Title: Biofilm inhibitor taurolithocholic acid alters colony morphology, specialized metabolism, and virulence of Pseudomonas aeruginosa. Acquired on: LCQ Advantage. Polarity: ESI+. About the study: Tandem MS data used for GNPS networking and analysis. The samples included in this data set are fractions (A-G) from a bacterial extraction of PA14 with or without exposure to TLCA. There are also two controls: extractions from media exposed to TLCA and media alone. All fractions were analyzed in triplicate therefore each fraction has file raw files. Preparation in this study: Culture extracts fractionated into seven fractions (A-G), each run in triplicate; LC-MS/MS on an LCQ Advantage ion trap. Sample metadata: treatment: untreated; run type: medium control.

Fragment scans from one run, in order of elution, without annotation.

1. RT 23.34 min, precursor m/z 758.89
mass | RelativeIntensity
238.49 | 2.88
266.74 | 5.98
280.84 | 24.11
282.26 | 11.27
284.32 | 3.06
296.48 | 6.98
297.25 | 8.29
298.44 | 84.96
299.56 | 4.03
311.32 | 3.04
312.40 | 13.09
313.43 | 3.13
342.10 | 3.63
354.74 | 10.20
357.66 | 3.71
358.46 | 9.97
359.17 | 2.15
372.41 | 2.96
386.28 | 3.22
414.77 | 8.53
428.70 | 51.56
501.67 | 2.14
502.62 | 100.00
503.70 | 5.48
518.81 | 3.29
519.94 | 3.24
534.24 | 5.72
664.10 | 2.69
740.45 | 9.70
759.13 | 5.18

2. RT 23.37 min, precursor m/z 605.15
mass | RelativeIntensity
264.81 | 2.38
278.48 | 7.46
305.87 | 3.96
313.39 | 8.37
369.10 | 4.17
369.73 | 2.22
381.01 | 2.42
409.00 | 11.10
410.02 | 10.02
423.88 | 5.78
424.89 | 3.37
425.65 | 20.69
427.91 | 2.88
433.57 | 2.33
436.90 | 5.31
440.48 | 6.31
441.53 | 4.71
446.47 | 2.34
458.93 | 3.02
475.71 | 7.16
477.95 | 3.16
482.32 | 10.30
492.99 | 59.57
512.98 | 2.65
549.03 | 100.00
573.03 | 5.14
593.35 | 2.27
594.93 | 41.80
600.63 | 6.03
605.06 | 19.35

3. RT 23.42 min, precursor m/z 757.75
mass | RelativeIntensity
221.02 | 4.50
266.88 | 2.93
268.61 | 3.44
280.76 | 8.78
282.56 | 7.02
294.61 | 4.78
296.75 | 11.13
298.42 | 100.00
311.41 | 5.10
312.50 | 21.08
313.28 | 2.52
340.59 | 12.22
354.73 | 9.67
358.42 | 52.49
368.62 | 2.01
372.35 | 28.42
386.70 | 7.04
398.92 | 5.18
414.68 | 18.54
428.75 | 46.31
445.99 | 3.68
502.61 | 30.10
519.02 | 3.55
534.76 | 8.62
562.39 | 5.41
564.06 | 4.79
644.82 | 2.47
662.69 | 4.27
676.57 | 2.55
686.27 | 4.17
716.64 | 11.19
733.81 | 7.26

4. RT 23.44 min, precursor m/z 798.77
mass | RelativeIntensity
412.80 | 51.53
503.05 | 21.42
503.92 | 37.12
566.88 | 83.99
577.12 | 7.49
616.73 | 90.46
618.19 | 79.57
660.43 | 14.04
698.12 | 56.69
767.75 | 100.00
783.90 | 10.07
798.91 | 54.70

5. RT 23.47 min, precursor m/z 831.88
mass | RelativeIntensity
266.68 | 17.94
268.65 | 13.61
280.94 | 6.06
282.48 | 3.67
284.56 | 19.56
294.62 | 2.16
296.35 | 5.87
297.65 | 5.02
298.48 | 38.09
302.62 | 2.58
312.67 | 17.22
329.82 | 2.60
330.66 | 4.01
341.74 | 3.31
354.04 | 3.88
354.68 | 100.00
358.48 | 9.55
372.57 | 6.79
386.14 | 16.08
386.84 | 3.35
414.94 | 6.67
428.70 | 38.48
441.04 | 2.06
459.35 | 6.76
502.50 | 15.32
576.69 | 3.42
687.22 | 5.66
688.13 | 2.48
701.17 | 2.11
799.73 | 3.72
815.24 | 2.73
827.33 | 2.06

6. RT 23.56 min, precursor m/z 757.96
mass | RelativeIntensity
238.80 | 5.10
252.66 | 4.89
266.90 | 18.99
280.86 | 32.64
282.50 | 7.91
294.86 | 2.61
296.72 | 9.52
298.32 | 100.00
312.05 | 21.00
312.67 | 16.13
324.96 | 11.31
342.33 | 5.31
344.49 | 4.24
354.96 | 2.14
357.59 | 16.91
358.51 | 32.57
372.41 | 8.37
390.81 | 4.05
414.77 | 7.03
428.72 | 62.26
444.96 | 7.07
446.31 | 9.51
460.48 | 8.44
500.27 | 5.04
502.00 | 5.90
502.71 | 52.49
518.99 | 2.65
588.28 | 2.28
641.87 | 2.36
676.45 | 7.39
677.37 | 2.01
705.48 | 2.51
715.44 | 9.26
739.53 | 2.82
758.21 | 4.91

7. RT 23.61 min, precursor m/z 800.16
mass | RelativeIntensity
387.07 | 21.56
428.53 | 22.37
444.67 | 17.08
486.00 | 24.97
657.40 | 13.12
672.63 | 35.46
674.64 | 42.81
701.23 | 33.10
716.50 | 27.86
734.09 | 6.03
735.41 | 25.19
754.06 | 20.79
765.46 | 33.59
768.64 | 68.21
773.96 | 10.13
782.90 | 9.94
789.32 | 35.39
800.06 | 100.00

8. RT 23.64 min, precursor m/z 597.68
mass | RelativeIntensity
186.38 | 7.60
193.52 | 5.66
242.47 | 10.74
249.53 | 11.12
284.25 | 2.62
298.26 | 13.75
305.60 | 22.06
306.20 | 6.30
310.51 | 3.99
354.55 | 26.10
361.63 | 39.01
372.22 | 4.39
386.38 | 7.50
387.44 | 2.84
402.23 | 3.04
409.98 | 6.95
410.75 | 6.43
417.61 | 77.05
418.23 | 8.33
440.43 | 3.83
466.57 | 18.25
467.82 | 3.94
480.43 | 10.80
483.13 | 4.11
484.10 | 4.84
484.91 | 36.79
485.51 | 10.56
486.90 | 3.27
497.60 | 7.09
498.30 | 9.27
498.91 | 4.18
541.27 | 100.00
578.89 | 21.48
579.91 | 5.11
595.26 | 8.73
596.10 | 8.70

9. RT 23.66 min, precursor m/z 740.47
mass | RelativeIntensity
381.48 | 43.88
403.72 | 19.03
423.61 | 32.61
485.20 | 34.65
489.72 | 18.19
516.01 | 25.72
559.53 | 56.55
582.14 | 32.19
592.91 | 66.02
605.51 | 38.79
608.92 | 32.98
615.06 | 100.00
628.06 | 70.65
629.10 | 49.27
657.86 | 10.30
658.95 | 26.37
659.77 | 30.07
660.38 | 90.68
693.83 | 26.02
703.94 | 48.78
708.73 | 33.04
718.11 | 23.54
722.78 | 20.04

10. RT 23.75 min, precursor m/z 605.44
mass | RelativeIntensity
278.55 | 2.12
362.61 | 2.08
369.69 | 7.15
370.73 | 2.41
410.32 | 2.23
418.63 | 3.20
425.66 | 24.73
436.88 | 3.52
482.88 | 3.27
493.09 | 56.54
549.18 | 100.00
594.94 | 29.00
595.96 | 4.68
605.09 | 8.25

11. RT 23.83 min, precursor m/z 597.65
mass | RelativeIntensity
186.78 | 2.89
200.61 | 3.04
242.51 | 8.73
249.65 | 17.69
278.64 | 3.80
298.50 | 15.66
305.61 | 27.64
306.24 | 3.93
353.70 | 2.72
354.59 | 39.65
355.62 | 4.10
361.06 | 3.57
361.83 | 38.26
364.83 | 4.19
368.47 | 3.01
372.21 | 2.83
386.37 | 8.28
391.88 | 2.99
410.29 | 12.93
417.74 | 78.52
448.41 | 5.70
462.65 | 3.10
466.66 | 13.34
467.78 | 5.35
480.89 | 6.17
483.23 | 2.91
484.23 | 3.54
485.04 | 46.44
498.02 | 21.69
499.04 | 8.86
541.22 | 100.00
542.01 | 6.03
578.90 | 31.13
579.84 | 6.38
594.97 | 5.13
596.09 | 11.03

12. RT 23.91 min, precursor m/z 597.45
mass | RelativeIntensity
186.42 | 23.17
242.50 | 15.61
249.59 | 25.05
298.50 | 34.86
305.66 | 44.53
306.27 | 5.82
354.04 | 26.27
354.69 | 24.52
361.51 | 53.66
362.20 | 18.59
363.10 | 5.16
368.61 | 7.24
372.15 | 7.57
386.40 | 16.09
409.71 | 5.04
410.61 | 12.12
415.08 | 4.23
417.59 | 88.28
418.33 | 7.98
448.57 | 4.95
462.30 | 5.33
466.01 | 6.23
466.76 | 29.35
467.61 | 12.02
480.42 | 5.50
481.50 | 5.52
483.80 | 9.18
484.41 | 5.18
485.14 | 25.20
497.75 | 12.61
498.58 | 21.80
499.45 | 5.09
541.24 | 100.00
578.89 | 51.90
579.90 | 13.15
595.57 | 7.87

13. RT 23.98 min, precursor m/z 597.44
mass | RelativeIntensity
186.53 | 6.58
193.58 | 10.41
200.14 | 5.01
242.64 | 10.55
249.63 | 19.85
278.76 | 4.07
298.53 | 9.22
305.65 | 75.20
353.86 | 7.37
354.58 | 40.16
361.07 | 17.42
361.71 | 100.00
372.34 | 10.32
373.44 | 4.14
386.36 | 16.47
410.42 | 11.19
417.73 | 80.27
448.45 | 5.84
454.51 | 4.71
462.54 | 7.74
466.08 | 7.86
466.78 | 29.96
468.00 | 5.69
480.62 | 6.43
481.61 | 6.26
483.52 | 9.62
484.72 | 25.24
485.50 | 27.81
497.59 | 4.53
498.35 | 29.96
499.20 | 13.00
541.34 | 98.54
578.93 | 63.53
579.98 | 22.58
594.26 | 7.07
597.24 | 6.09

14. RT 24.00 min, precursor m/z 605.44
mass | RelativeIntensity
278.60 | 2.95
313.43 | 3.90
314.50 | 2.64
362.22 | 2.97
369.70 | 12.10
410.05 | 5.18
418.35 | 6.07
425.02 | 7.14
425.79 | 41.94
433.74 | 2.04
437.06 | 5.22
440.88 | 2.87
482.80 | 3.88
483.75 | 2.07
493.11 | 70.61
549.25 | 100.00
594.93 | 41.77
595.99 | 4.54
605.11 | 6.65

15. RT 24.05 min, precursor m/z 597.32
mass | RelativeIntensity
186.30 | 6.69
193.62 | 11.05
242.59 | 6.37
249.57 | 28.27
278.80 | 6.91
298.50 | 15.12
304.74 | 5.17
305.76 | 56.45
354.08 | 26.22
354.75 | 34.35
355.65 | 7.33
361.70 | 100.00
368.50 | 4.89
371.99 | 13.75
373.09 | 7.37
386.37 | 20.74
390.72 | 6.02
410.74 | 11.54
417.59 | 54.49
418.26 | 17.05
448.78 | 13.10
454.70 | 6.82
462.57 | 9.13
465.99 | 7.17
466.79 | 38.62
467.76 | 11.25
480.37 | 13.21
483.85 | 13.68
485.14 | 70.75
497.68 | 8.65
498.48 | 28.15
499.43 | 11.63
541.31 | 93.70
578.96 | 58.89
579.88 | 27.15
594.32 | 6.43

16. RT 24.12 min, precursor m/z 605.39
mass | RelativeIntensity
305.99 | 2.12
313.55 | 3.81
362.41 | 4.35
368.41 | 2.03
369.51 | 5.18
409.88 | 6.98
418.20 | 2.84
425.58 | 23.32
426.36 | 4.42
436.91 | 6.03
482.84 | 3.86
493.07 | 54.39
549.14 | 100.00
594.93 | 35.28
595.92 | 2.39
605.26 | 6.49

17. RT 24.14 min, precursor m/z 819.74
mass | RelativeIntensity
365.07 | 28.05
460.41 | 14.76
474.09 | 19.90
543.86 | 100.00
624.18 | 71.88
635.78 | 19.49
644.72 | 16.50

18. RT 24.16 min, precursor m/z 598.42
mass | RelativeIntensity
178.01 | 3.84
186.22 | 3.49
193.37 | 2.79
242.32 | 3.96
243.03 | 4.38
250.08 | 14.73
278.64 | 3.61
298.58 | 8.50
305.97 | 15.14
306.71 | 5.95
354.06 | 2.81
354.94 | 19.96
355.96 | 3.51
361.63 | 21.86
362.42 | 13.12
372.44 | 2.71
390.94 | 2.46
402.35 | 4.75
409.49 | 3.53
410.46 | 10.75
411.43 | 3.37
417.55 | 11.36
418.16 | 41.24
418.80 | 3.30
466.96 | 5.23
467.82 | 3.39
481.04 | 3.10
485.39 | 36.62
497.96 | 5.58
499.15 | 5.58
540.92 | 10.87
541.68 | 100.00
578.86 | 11.39
580.02 | 7.26
581.00 | 3.67
596.33 | 2.91

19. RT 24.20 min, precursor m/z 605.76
mass | RelativeIntensity
369.67 | 6.51
410.14 | 3.43
418.53 | 3.03
425.70 | 20.61
436.97 | 2.11
493.14 | 40.82
549.29 | 100.00
594.93 | 16.50
595.96 | 3.82
605.76 | 3.28

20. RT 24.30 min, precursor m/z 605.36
mass | RelativeIntensity
278.71 | 2.24
313.55 | 3.83
353.97 | 2.16
369.50 | 9.25
385.15 | 2.49
390.92 | 3.24
410.05 | 5.94
425.71 | 28.30
437.04 | 6.26
441.54 | 2.29
482.87 | 5.22
493.08 | 73.44
549.22 | 100.00
594.95 | 40.89
595.94 | 3.79
605.02 | 5.37

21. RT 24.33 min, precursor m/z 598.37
mass | RelativeIntensity
242.64 | 10.27
249.92 | 9.49
278.67 | 4.21
298.73 | 5.71
299.51 | 4.38
305.90 | 40.89
306.67 | 5.54
346.56 | 3.50
354.57 | 30.49
355.58 | 7.90
356.67 | 2.28
361.83 | 32.30
362.63 | 9.22
368.32 | 2.73
372.67 | 2.61
386.60 | 5.09
387.47 | 3.31
388.38 | 3.22
402.52 | 2.29
410.39 | 5.86
411.19 | 13.40
417.58 | 19.12
418.31 | 50.54
454.55 | 3.35
462.67 | 2.55
466.72 | 6.40
467.73 | 2.52
485.36 | 30.30
486.04 | 16.49
498.29 | 10.86
541.49 | 100.00
542.16 | 17.71
579.01 | 12.72
579.93 | 12.34
581.05 | 4.27
595.47 | 2.54

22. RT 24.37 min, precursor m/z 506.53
mass | RelativeIntensity
189.71 | 75.29
262.72 | 5.04
281.23 | 45.80
282.64 | 9.96
310.78 | 15.44
314.45 | 13.00
317.90 | 33.79
326.43 | 100.00
327.92 | 24.74
337.06 | 49.24
375.82 | 9.23
376.65 | 12.70
390.80 | 30.18
391.93 | 11.89
409.93 | 11.00
411.98 | 25.56
416.72 | 53.37
425.53 | 36.94
426.54 | 97.61
442.22 | 81.01
447.52 | 10.04
459.62 | 44.14
474.93 | 50.98
506.47 | 58.25

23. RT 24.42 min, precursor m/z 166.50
mass | RelativeIntensity
106.59 | 2.86
119.79 | 25.24
134.57 | 3.71
138.94 | 3.10
148.78 | 100.00
152.37 | 10.24
162.85 | 13.34
163.90 | 4.20

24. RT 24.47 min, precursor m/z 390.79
mass | RelativeIntensity
112.60 | 4.04
148.88 | 100.00
163.07 | 3.02
166.66 | 49.66
180.62 | 4.56
260.21 | 18.70
278.64 | 80.32

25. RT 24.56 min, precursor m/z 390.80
mass | RelativeIntensity
148.87 | 100.00
162.86 | 4.74
166.04 | 3.07
166.69 | 46.17
180.61 | 7.78
260.30 | 16.09
278.61 | 71.04

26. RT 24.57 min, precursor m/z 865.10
mass | RelativeIntensity
308.45 | 3.02
316.85 | 4.10
334.48 | 11.85
348.82 | 3.46
351.68 | 8.36
352.49 | 8.34
362.72 | 3.17
365.69 | 7.77
366.54 | 5.44
380.42 | 7.18
394.51 | 2.17
474.88 | 84.86
488.56 | 4.67
489.95 | 6.54
491.00 | 10.29
491.83 | 19.36
492.46 | 12.09
502.98 | 3.17
504.38 | 8.00
505.11 | 13.87
506.24 | 100.00
707.22 | 2.35
832.93 | 2.29
865.09 | 47.71

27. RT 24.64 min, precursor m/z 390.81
mass | RelativeIntensity
112.69 | 3.85
148.86 | 100.00
162.74 | 2.72
166.66 | 51.56
180.50 | 6.57
260.24 | 22.39
278.62 | 88.87

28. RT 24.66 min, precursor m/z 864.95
mass | RelativeIntensity
316.82 | 4.73
334.40 | 14.45
348.47 | 5.54
351.45 | 2.69
352.33 | 13.10
362.78 | 2.50
366.25 | 15.88
368.59 | 4.11
379.82 | 8.28
380.52 | 9.71
473.97 | 2.38
474.91 | 84.57
480.34 | 3.49
486.45 | 2.25
488.75 | 2.79
489.60 | 3.76
490.36 | 6.74
491.46 | 20.20
492.24 | 21.48
501.07 | 2.58
503.73 | 3.47
504.74 | 9.36
506.08 | 100.00
506.84 | 3.65
865.08 | 23.60

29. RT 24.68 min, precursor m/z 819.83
mass | RelativeIntensity
298.54 | 44.17
389.29 | 48.45
428.64 | 100.00
446.27 | 57.40
455.30 | 75.60
466.92 | 69.34
492.79 | 76.12
604.08 | 41.93
634.81 | 8.76
705.27 | 41.93
706.46 | 45.01
782.89 | 31.42
784.04 | 25.93
789.84 | 23.36
802.92 | 36.80

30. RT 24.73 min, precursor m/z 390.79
mass | RelativeIntensity
112.66 | 2.82
148.87 | 100.00
162.84 | 7.90
166.67 | 44.87
180.64 | 5.71
259.56 | 5.51
260.43 | 15.84
278.60 | 73.39

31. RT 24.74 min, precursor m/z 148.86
mass | RelativeIntensity
85.06 | 8.19
101.29 | 2.66
104.90 | 2.47
105.80 | 1.76
115.80 | 11.72
116.54 | 86.33
121.15 | 2.26
130.17 | 10.33
134.53 | 3.59
148.84 | 100.00

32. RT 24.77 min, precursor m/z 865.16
mass | RelativeIntensity
316.86 | 4.09
322.51 | 3.59
334.46 | 19.82
348.61 | 3.38
351.25 | 3.57
352.26 | 18.05
362.58 | 5.58
365.71 | 11.82
366.55 | 4.75
370.25 | 2.47
379.16 | 3.92
380.17 | 11.70
474.21 | 5.88
474.94 | 100.00
483.38 | 2.16
486.05 | 3.39
486.82 | 2.04
487.86 | 3.46
488.99 | 4.05
489.86 | 7.76
490.64 | 4.72
491.66 | 41.77
492.40 | 23.78
498.89 | 3.41
502.62 | 4.88
503.78 | 6.97
504.47 | 7.79
505.79 | 46.53
506.49 | 88.09
683.40 | 2.66
707.23 | 3.02
738.14 | 2.37
846.97 | 2.03
865.03 | 77.73

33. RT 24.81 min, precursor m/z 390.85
mass | RelativeIntensity
112.56 | 3.28
148.89 | 100.00
162.84 | 4.80
166.66 | 63.62
180.61 | 7.42
260.35 | 18.79
278.61 | 79.88

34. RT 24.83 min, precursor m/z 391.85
mass | RelativeIntensity
112.51 | 4.43
148.86 | 100.00
162.82 | 3.82
166.03 | 2.72
166.68 | 46.83
180.61 | 5.15
259.20 | 3.77
260.33 | 26.39
278.61 | 82.96

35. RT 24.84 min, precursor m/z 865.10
mass | RelativeIntensity
316.80 | 8.17
333.90 | 5.48
334.61 | 8.95
348.23 | 4.67
348.85 | 2.20
352.32 | 11.98
362.63 | 2.63
366.00 | 6.99
366.66 | 3.78
380.32 | 9.43
394.32 | 5.71
474.88 | 88.18
489.25 | 3.61
490.07 | 6.60
490.89 | 3.97
492.00 | 30.64
502.44 | 2.81
503.52 | 3.05
504.46 | 6.84
505.16 | 2.70
506.19 | 100.00
800.10 | 2.21
865.02 | 45.24

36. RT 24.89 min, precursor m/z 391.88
mass | RelativeIntensity
112.68 | 2.96
148.86 | 99.22
150.07 | 2.13
162.86 | 4.62
166.66 | 57.13
180.68 | 3.89
259.74 | 8.63
260.47 | 28.42
278.57 | 100.00
279.66 | 2.81

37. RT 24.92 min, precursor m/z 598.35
mass | RelativeIntensity
193.86 | 3.19
242.65 | 4.11
243.46 | 3.33
249.81 | 13.02
298.45 | 8.18
299.14 | 3.47
305.49 | 23.24
306.35 | 18.53
354.61 | 23.35
355.52 | 17.99
361.58 | 31.32
362.44 | 23.29
372.41 | 3.92
373.18 | 4.74
386.48 | 4.23
387.68 | 3.76
402.49 | 5.64
410.65 | 18.18
411.53 | 4.38
417.40 | 7.05
418.06 | 56.84
418.90 | 9.72
466.64 | 6.46
481.43 | 4.07
484.17 | 15.20
485.49 | 48.68
498.46 | 6.71
499.40 | 5.60
500.20 | 6.12
541.45 | 100.00
542.06 | 45.65
578.91 | 12.73
579.97 | 15.00
580.97 | 6.27
596.23 | 5.12
598.27 | 3.88

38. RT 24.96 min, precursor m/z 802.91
mass | RelativeIntensity
620.92 | 43.07
622.35 | 23.83
729.34 | 20.30
747.04 | 29.64
787.95 | 32.98
794.53 | 21.09
803.00 | 100.00

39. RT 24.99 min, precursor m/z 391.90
mass | RelativeIntensity
112.58 | 6.98
148.85 | 91.99
149.76 | 3.45
162.88 | 3.76
166.63 | 55.71
180.57 | 3.62
259.10 | 3.91
260.39 | 31.08
278.64 | 100.00
279.77 | 2.71

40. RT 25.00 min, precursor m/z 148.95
mass | RelativeIntensity
58.79 | 2.13
72.83 | 11.49
116.50 | 100.00
129.74 | 3.22
130.49 | 2.88
134.50 | 19.79
136.60 | 14.51
148.84 | 86.43
